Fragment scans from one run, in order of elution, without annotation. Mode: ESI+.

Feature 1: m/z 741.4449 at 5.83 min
mz: 140.0768,150.0528,174.9014,218.8186,228.1042,245.9257,279.9316,323.0794,354.7885,362.8260,365.1312,402.8729,411.9516,418.9239,435.1069,472.9070,557.0453,558.9005,595.8398,649.9781,737.4932,741.4416
abundance: 8,7,7,10,13,7,7,8,7,9,8,7,9,7,8,7,7,11,7,7,15,100

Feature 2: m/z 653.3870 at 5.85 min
mz: 126.0266,225.9354,233.0869,240.9447,337.1063,338.0724,338.1087,338.1876,339.1063,352.1554,436.0827,503.2253,599.9459,602.3991,605.4205,649.4385,651.6069,653.3906
abundance: 3,3,3,2,100,3,14,2,2,3,2,3,2,3,2,3,2,71

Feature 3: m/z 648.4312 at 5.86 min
mz: 133.0820,163.1116,185.9511,233.1925,252.8570,277.2194,304.1393,337.1047,338.1151,340.1212,430.7661,447.2226,463.0227,472.9413,473.0887,491.3072,516.9262,559.2120,577.5482,625.0054,645.3676,648.4318
abundance: 14,7,10,14,9,12,11,100,16,8,8,9,7,8,8,7,10,8,8,7,8,23

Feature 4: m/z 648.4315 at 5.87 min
mz: 87.0444,111.0829,125.1027,131.0833,175.0984,192.9892,277.2182,294.9997,304.8713,335.0187,337.1026,338.1174,338.1973,372.1884,426.3214,485.0882,491.2847,529.7829,534.2018,601.3718,631.4088,648.4285
abundance: 12,7,7,8,8,6,7,6,9,7,100,9,7,7,7,6,7,6,7,7,10,33

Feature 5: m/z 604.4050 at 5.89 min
mz: 89.0554,136.0791,138.0639,139.0089,163.0745,170.0889,177.1067,239.9174,273.9960,277.2104,277.9527,285.1464,286.8246,304.2304,321.2353,337.1057,338.1128,410.8628,490.7798,527.1862,581.9688,604.4062
abundance: 21,22,19,17,16,16,25,17,20,50,20,21,19,17,25,41,17,21,17,17,19,100

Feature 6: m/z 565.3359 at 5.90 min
mz: 123.0803,153.0234,166.0174,199.9503,214.0865,228.1507,242.9451,253.1536,255.1172,258.9308,292.3194,315.0534,321.7742,325.8931,330.8310,337.0984,389.0471,399.0675,435.1019,467.2148,486.5206,565.3348
abundance: 7,5,6,4,5,5,4,6,4,5,4,4,4,5,6,7,4,5,5,5,4,100

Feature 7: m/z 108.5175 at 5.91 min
mz: 77.9971,81.0675,87.0044,88.0041,89.0029,90.9016,96.0102,97.0104
abundance: 9,10,100,13,13,13,47,28

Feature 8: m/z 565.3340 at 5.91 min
mz: 135.0766,146.0490,170.0882,176.9873,189.0425,190.0458,203.0905,214.0762,227.0927,249.0576,287.0316,306.8371,318.0067,353.1161,366.8511,449.7434,509.0073,515.8043,552.2897,563.3493,563.3931,565.3330
abundance: 4,4,5,7,4,5,4,4,4,4,5,5,7,6,4,4,6,5,5,5,5,100

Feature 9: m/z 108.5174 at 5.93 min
mz: 77.9979,87.0039,93.0042,93.0177,96.0084,97.0266,98.9868
abundance: 41,60,17,26,100,6,17

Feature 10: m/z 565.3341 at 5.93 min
mz: 97.0283,97.0605,123.0433,139.0350,143.0854,177.1006,178.9981,183.0288,183.0706,191.0100,203.0538,214.9968,227.1366,249.1164,313.1200,401.1111,490.4087,503.0179,508.9252,561.8533,562.3973,565.3348
abundance: 10,8,7,8,6,11,8,8,7,9,9,8,7,9,8,7,11,10,7,11,7,100

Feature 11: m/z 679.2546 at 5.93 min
mz: 81.0659,89.0600,111.0787,144.8642,197.0388,211.9883,271.0153,279.1666,279.7844,284.1644,319.2142,321.0004,337.0703,337.1039,365.1355,366.1818,368.9612,369.2755,370.7700,454.8806,543.1235,543.9348
abundance: 10,11,13,11,13,11,14,11,10,10,18,11,15,84,100,11,15,16,19,10,15,12

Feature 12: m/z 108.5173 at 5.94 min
mz: 78.9985,82.9954,87.0025,89.9403,90.9022,96.0104,97.0119,106.1332
abundance: 13,26,100,9,9,56,13,10

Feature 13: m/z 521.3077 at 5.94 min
mz: 80.9500,138.9699,170.9778,178.8719,198.0468,204.1147,211.0910,215.0365,243.2152,244.8771,267.0504,271.1056,272.2010,285.0947,305.9211,314.9036,315.9876,337.1130,338.9196,372.9355,449.0451,521.3073
abundance: 10,8,12,9,9,8,8,13,10,9,7,8,10,11,10,7,12,11,8,9,14,100

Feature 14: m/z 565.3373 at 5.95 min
mz: 130.9985,132.9620,148.0202,152.8909,160.9909,185.0424,192.8501,194.0353,195.8322,217.9313,229.9703,233.0782,236.0407,256.1481,404.9245,476.4660,477.3085,488.0920,489.9272,494.2367,562.3849,565.3372
abundance: 11,11,12,9,10,9,11,9,8,10,10,14,15,12,9,11,10,13,10,10,11,100

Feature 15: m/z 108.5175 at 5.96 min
mz: 79.0204,82.9940,85.0072,87.0041,89.0039,96.0079,106.0239
abundance: 19,7,22,89,6,100,20

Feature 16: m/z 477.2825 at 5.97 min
mz: 86.0976,115.0348,130.9981,175.0290,179.0606,183.0309,210.8254,233.0744,246.0199,247.0360,301.8529,307.1868,334.0194,359.1081,363.1712,365.1548,389.2238,394.4273,402.8582,408.0802,431.2809,477.2842
abundance: 7,7,6,11,8,6,6,7,10,11,7,8,9,9,8,7,7,7,6,8,7,100

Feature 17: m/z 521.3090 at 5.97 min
mz: 126.0280,164.9034,188.0856,197.0078,207.1293,215.0207,225.8869,241.1357,249.0483,262.8984,291.0221,305.2571,309.1292,337.1133,344.9436,349.1600,365.8978,404.4886,431.0332,451.4892,519.8025,521.3080
abundance: 11,9,8,10,11,11,9,8,12,9,10,11,16,9,9,13,11,9,11,9,10,100

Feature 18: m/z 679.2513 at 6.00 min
mz: 114.9590,128.0060,225.8735,242.7855,282.9597,327.8544,336.1108,337.1134,351.1880,365.1385,366.1237,366.1492,428.1029,430.7613,473.6729,498.9445,541.7751,547.7011,565.8257,591.3584,618.7728,655.0337
abundance: 7,6,6,7,7,6,11,25,8,100,10,19,9,4,6,7,10,6,4,6,5,5

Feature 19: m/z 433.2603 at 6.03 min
mz: 160.9906,169.0900,190.8959,208.9927,213.0161,230.8820,236.8667,271.8191,274.9958,283.9421,289.0118,314.8161,334.7496,359.2081,371.0326,387.7854,389.0937,389.9370,407.0486,413.2695,430.4031,431.3853
abundance: 58,91,53,56,100,65,77,46,54,46,70,54,65,53,46,58,56,61,61,46,53,53

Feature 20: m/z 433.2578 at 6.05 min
mz: 80.9459,81.0701,105.0316,123.0826,125.0827,135.0266,163.0886,176.9454,193.0305,229.0416,262.0721,267.0004,279.9121,311.2981,336.0138,356.8961,373.2562,375.2377,380.9976,401.8871,431.2734,431.3131
abundance: 100,68,40,57,60,62,57,53,72,98,51,38,34,49,42,81,85,96,30,42,68,55

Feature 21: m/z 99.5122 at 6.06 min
mz: 77.9969,78.9981,85.0223,87.0030,88.0052,89.0047,92.9900,94.0272,96.0103,97.0085,97.0304,98.0062
abundance: 19,11,13,45,12,14,20,12,42,100,19,15

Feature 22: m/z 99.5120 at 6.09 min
mz: 79.0008,87.0041,88.0049,88.0243,88.9996,89.0882,91.0097,97.0096,98.0069
abundance: 13,22,43,12,9,12,11,100,31

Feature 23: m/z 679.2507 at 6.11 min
mz: 128.0028,137.0864,167.0139,190.0281,197.0042,215.1465,224.9047,280.8054,292.2635,319.9125,334.0831,335.2178,337.1044,338.0964,363.3023,365.1357,366.1413,376.0822,403.0430,416.8685,640.0666,659.1570
abundance: 14,14,16,12,16,12,13,13,15,12,12,13,57,13,15,100,49,14,12,16,15,18

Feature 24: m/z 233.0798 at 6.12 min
mz: 84.9585,114.0196,119.0039,125.0278,133.0669,149.9381,150.9014,153.9319,156.0617,171.9465,177.1232,180.9829,191.0280,191.1213,199.8503,201.1253,203.8958,204.9167,210.9554,213.0839,220.1395,233.0801
abundance: 10,10,9,7,7,8,7,7,8,8,8,7,6,8,13,9,8,7,13,5,14,100

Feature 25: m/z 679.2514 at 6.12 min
mz: 111.0418,158.9925,179.0364,198.0804,207.0386,211.9424,250.9408,335.2164,337.0355,337.1058,341.0367,343.0032,362.8365,365.1393,366.1443,370.6507,501.1565,514.9675,524.1249,563.0019,597.0750,638.6818
abundance: 10,14,12,11,10,8,11,10,10,69,9,11,11,100,14,11,11,8,8,16,10,9

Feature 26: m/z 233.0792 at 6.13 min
mz: 105.0362,120.0803,129.0696,146.9853,165.0160,171.1144,175.0274,197.0122,205.1063,221.1538,229.9190,233.0802
abundance: 21,11,9,8,10,11,12,8,11,10,9,100

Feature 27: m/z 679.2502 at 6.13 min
mz: 140.0681,146.9894,158.9308,177.1133,200.9357,206.8503,297.2493,300.9395,337.1064,337.9452,338.1076,346.9287,365.1369,366.1406,385.1707,459.2100,499.2887,499.7858,500.2714,570.7866,636.2354,639.1200
abundance: 16,15,14,18,13,12,13,13,100,13,42,15,67,68,12,16,13,17,15,14,17,19

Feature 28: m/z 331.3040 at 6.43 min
mz: 75.0256,101.0400,116.9665,140.9831,142.9994,149.0593,150.0609,153.1011,158.0859,162.9097,184.9525,207.0226,269.0885,289.2207,329.1569
abundance: 13,11,12,5,11,100,10,11,5,8,8,7,10,11,13

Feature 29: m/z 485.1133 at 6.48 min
mz: 114.9510,123.0239,135.9629,175.0144,181.9913,189.9647,193.0218,195.8558,209.0217,224.0424,225.0642,245.0639,283.0876,300.0560,301.0603,302.0515,311.8668,356.9872,369.8293,371.0710,482.2557,485.1165
abundance: 7,7,4,6,8,5,5,6,15,5,4,6,4,8,6,7,4,4,6,5,6,100

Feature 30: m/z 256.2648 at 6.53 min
mz: 83.0808,109.1000,115.9629,116.9707,122.9625,123.0419,129.0530,158.0462,158.9851,159.0249,190.9888,193.0029,195.1320,209.9217,216.9261,221.1501,225.0895,225.1496,231.9419,233.9019,239.2571,256.2662
abundance: 4,6,10,8,4,4,5,5,4,6,9,5,5,5,4,4,4,6,4,8,5,100

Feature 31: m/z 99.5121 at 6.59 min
mz: 78.9987,82.9980,86.9435,87.0265,88.0026,89.0028,93.0024,96.0073,97.0094,98.0058
abundance: 18,6,4,5,28,11,6,13,100,37

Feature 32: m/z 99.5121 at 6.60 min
mz: 78.9984,80.9726,83.9957,87.0009,88.0031,89.0014,92.9489,96.0082,96.0328,97.0098,98.0038
abundance: 6,5,5,6,47,6,4,15,5,100,11

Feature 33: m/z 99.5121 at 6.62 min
mz: 78.9989,86.9411,87.0063,88.0038,89.0017,90.0004,95.9472,96.0087,97.0097,98.0070
abundance: 6,6,8,41,7,9,8,16,100,21

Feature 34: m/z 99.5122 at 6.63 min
mz: 79.0009,79.9965,88.0036,88.0231,88.9994,94.0271,97.0089,98.0066
abundance: 13,13,68,14,32,11,100,62

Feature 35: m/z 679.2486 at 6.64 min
mz: 79.0571,153.0044,157.0122,203.9370,211.0974,232.0645,254.8703,257.9104,328.0161,337.1061,338.1028,365.1370,366.1435,367.2662,376.7969,388.7598,428.8340,454.0655,535.0547,558.3300,604.6997,632.1791
abundance: 8,9,8,8,6,9,6,7,6,42,7,100,23,6,7,8,7,6,6,10,7,6

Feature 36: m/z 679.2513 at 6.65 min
mz: 123.0781,146.9675,155.1006,182.8163,195.0723,271.1185,282.9108,337.0970,338.1130,343.1565,364.1807,365.1344,366.1360,389.0403,411.9212,412.0195,431.1427,445.8667,515.9114,526.9077,576.7579,583.0911
abundance: 13,16,20,17,13,15,13,17,15,15,14,100,69,13,14,13,14,13,14,17,13,15

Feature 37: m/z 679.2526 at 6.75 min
mz: 135.0101,184.9781,193.0960,213.0429,222.8772,257.0749,335.0650,337.1080,338.8572,339.1129,341.9526,354.1754,365.1382,366.1111,366.1430,373.8273,426.6602,443.8322,510.7899,593.7231,618.1070,677.4735
abundance: 17,10,11,12,10,13,15,59,12,14,12,13,100,17,41,9,10,10,12,15,10,19

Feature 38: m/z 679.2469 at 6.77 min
mz: 165.9659,169.0228,201.1076,229.9455,234.0790,269.9202,272.0107,321.7502,323.1060,337.1073,353.2362,354.2766,355.8400,364.1208,365.1353,366.0481,393.2677,409.7076,461.9672,511.7197,520.9899,550.3210
abundance: 9,17,8,9,9,8,8,9,10,60,10,8,8,9,100,9,11,17,11,10,16,10

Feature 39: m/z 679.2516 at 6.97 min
mz: 80.9513,83.0875,146.1270,166.0564,184.8864,186.9143,198.9632,207.0688,210.0219,232.9785,239.0492,315.1144,337.1053,338.1082,361.1752,364.3911,365.1346,366.1323,387.0247,414.8241,445.2500,621.9766
abundance: 9,12,10,9,12,10,12,9,9,9,9,9,48,9,9,11,100,35,10,11,10,15

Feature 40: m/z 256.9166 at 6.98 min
mz: 77.0050,115.9617,123.0412,133.0680,139.9891,145.1024,163.0786,189.9582,203.1464,210.8865,221.0115,221.1942,223.0627,227.0782,233.8992,235.8917,251.9163,252.9007
abundance: 10,10,14,21,10,19,13,10,11,34,9,17,13,8,100,9,19,14

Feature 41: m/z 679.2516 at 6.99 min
mz: 80.9452,97.0931,158.9844,163.1397,184.0463,196.0510,207.8418,215.0668,259.1548,259.2062,265.1019,293.0150,336.7518,337.1037,365.1341,366.1357,422.7455,435.3971,462.8310,489.6880,522.7479,612.6312
abundance: 10,12,9,10,9,13,8,17,9,9,9,8,9,23,100,10,13,13,8,12,10,11

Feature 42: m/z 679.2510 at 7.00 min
mz: 124.0445,153.0110,160.9822,169.9061,173.9908,193.0884,204.0595,221.0419,231.0603,261.0383,267.0086,289.8650,337.1080,338.1151,352.6992,353.2895,365.1378,366.1386,367.1670,368.6913,381.1856,631.4221
abundance: 12,12,7,8,7,9,13,8,11,11,12,7,64,17,7,14,100,22,7,7,6,10

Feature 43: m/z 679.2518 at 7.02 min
mz: 109.1005,121.0111,122.0330,201.1241,205.1021,218.1886,233.0339,335.2177,337.1039,344.2002,353.2885,365.1402,366.1412,367.1458,372.7240,406.2000,456.8628,525.4060,553.3216,581.6328,589.0900,677.4545
abundance: 7,7,11,6,12,7,22,10,48,6,13,100,27,9,7,6,7,8,9,7,6,11

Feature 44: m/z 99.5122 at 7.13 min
mz: 77.0153,78.9987,79.9945,82.0635,88.0040,89.0011,91.0642,96.0141,97.0094,98.0063
abundance: 5,12,4,5,44,8,2,5,100,24

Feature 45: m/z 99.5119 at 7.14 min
mz: 78.9974,79.9976,84.9943,86.9985,88.0036,89.0020,93.0028,95.0541,97.0094,98.0069
abundance: 12,6,7,6,83,31,20,10,100,27

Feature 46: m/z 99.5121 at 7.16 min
mz: 78.0026,78.9985,83.9957,87.0045,88.0036,89.0016,93.9981,96.0076,97.0093,98.0066
abundance: 4,31,9,4,52,10,4,4,100,29

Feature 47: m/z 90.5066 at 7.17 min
mz: 78.9987,84.9450,88.0036
abundance: 50,25,100

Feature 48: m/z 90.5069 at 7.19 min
mz: 78.9983,83.9962,85.0048,88.0024,89.0011
abundance: 38,83,41,100,50

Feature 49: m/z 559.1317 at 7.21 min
mz: 75.0432,90.9758,91.0575,105.0343,171.0065,187.0271,190.1667,207.0291,208.9771,222.1334,223.0665,227.0883,228.0395,251.8690,337.1030,358.0679,382.3835,399.1915,484.7193,515.8842,529.2764,559.1339
abundance: 7,8,8,8,8,13,9,8,9,10,7,8,7,9,9,10,11,9,9,9,9,100

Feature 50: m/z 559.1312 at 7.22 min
mz: 131.0018,145.9945,149.0965,224.0630,225.0663,226.0409,227.0403,228.9170,229.0204,257.1348,286.0066,287.0203,287.0458,301.0717,334.2917,337.0991,357.0699,359.0362,373.0963,499.2102,515.3539,559.1317
abundance: 5,7,6,7,8,6,8,5,7,6,7,7,4,5,5,5,9,6,8,6,5,100

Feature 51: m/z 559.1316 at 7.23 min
mz: 75.9345,97.0644,121.0648,133.0857,164.9694,165.0785,171.0155,179.9902,189.9813,223.0632,225.0492,227.0472,228.0441,282.2806,284.7918,285.0387,287.0146,305.7881,322.7375,468.9047,543.2316,559.1337
abundance: 3,4,3,3,3,4,4,4,3,3,5,5,5,3,3,4,8,3,3,4,3,100

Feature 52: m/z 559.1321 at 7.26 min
mz: 98.0648,123.0827,140.9892,146.9953,147.1149,164.9272,195.0402,232.7851,246.9937,253.1123,272.9143,275.0070,300.9831,301.0234,333.2239,361.0181,373.1133,387.7717,404.2450,486.6521,528.6589,559.1337
abundance: 4,6,5,4,5,5,7,4,5,9,4,8,4,5,5,5,6,10,5,5,5,100

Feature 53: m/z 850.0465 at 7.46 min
mz: 80.9477,87.0457,95.0867,167.9449,168.9037,215.1422,216.9481,228.9070,236.9657,247.9343,301.7411,474.1884,545.8547,546.9602,559.6127,589.5682,655.9716,695.0063,808.0062,809.0107,834.5119,850.0547
abundance: 18,16,21,19,14,20,20,18,16,14,14,17,16,17,15,15,19,15,100,35,15,14

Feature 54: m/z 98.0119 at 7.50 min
mz: 74.9984,78.9965,83.9986,84.9453,88.0036
abundance: 15,6,12,7,100

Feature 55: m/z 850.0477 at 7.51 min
mz: 99.0442,164.9753,208.9294,237.9444,245.9376,247.9262,248.9169,327.9647,336.8087,347.9822,351.0658,355.9839,359.0344,362.9675,373.0719,533.1938,676.9802,807.9912,808.0487,809.0073,828.7969,850.0428
abundance: 19,15,14,16,21,14,30,18,17,14,15,14,15,16,14,15,14,100,17,20,15,18

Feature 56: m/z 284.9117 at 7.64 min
mz: 115.9638,118.9671,192.8677,202.8651,205.0156,210.8820,215.8896,228.8960,233.8956,235.9009,236.9095,238.8804,243.8889,244.8855,245.8839,251.9054,259.8984,261.8928,262.8931,263.8953,279.9039,281.9054
abundance: 35,18,15,18,15,33,16,29,42,19,15,19,25,14,14,28,15,100,15,27,21,31

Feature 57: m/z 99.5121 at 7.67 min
mz: 78.9970,79.9950,84.9932,88.0038,89.0010,94.9412,97.0091,97.0809,98.0039
abundance: 14,7,5,59,19,4,100,6,13

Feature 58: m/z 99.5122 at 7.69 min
mz: 77.9988,88.0039,89.0009,97.0095,98.0066
abundance: 3,51,21,100,19

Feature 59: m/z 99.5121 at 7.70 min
mz: 77.0675,79.0002,83.9967,88.0051,89.0024,89.0249,97.0095,98.0051
abundance: 2,7,3,61,18,3,100,20

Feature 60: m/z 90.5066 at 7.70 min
mz: 79.9980,88.0067
abundance: 48,100

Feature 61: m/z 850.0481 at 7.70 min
mz: 142.9891,168.9550,193.0845,206.9097,212.9087,225.9274,226.9890,243.9395,254.9713,291.9502,323.1335,389.0327,462.8296,503.9859,523.9467,529.5211,544.9533,675.8668,766.5088,807.9991,808.9847,850.0421
abundance: 15,15,14,17,14,22,15,32,15,18,15,16,16,16,15,17,18,16,16,100,19,18

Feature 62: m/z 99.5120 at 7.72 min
mz: 78.9983,88.0037,89.0014,92.9335,97.0093,98.0067
abundance: 20,37,15,5,100,26

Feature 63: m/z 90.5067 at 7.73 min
mz: 78.9955,79.0181,79.0849,79.9972,88.0046
abundance: 14,8,4,14,100

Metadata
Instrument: maXis
Run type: pooled QC
Project: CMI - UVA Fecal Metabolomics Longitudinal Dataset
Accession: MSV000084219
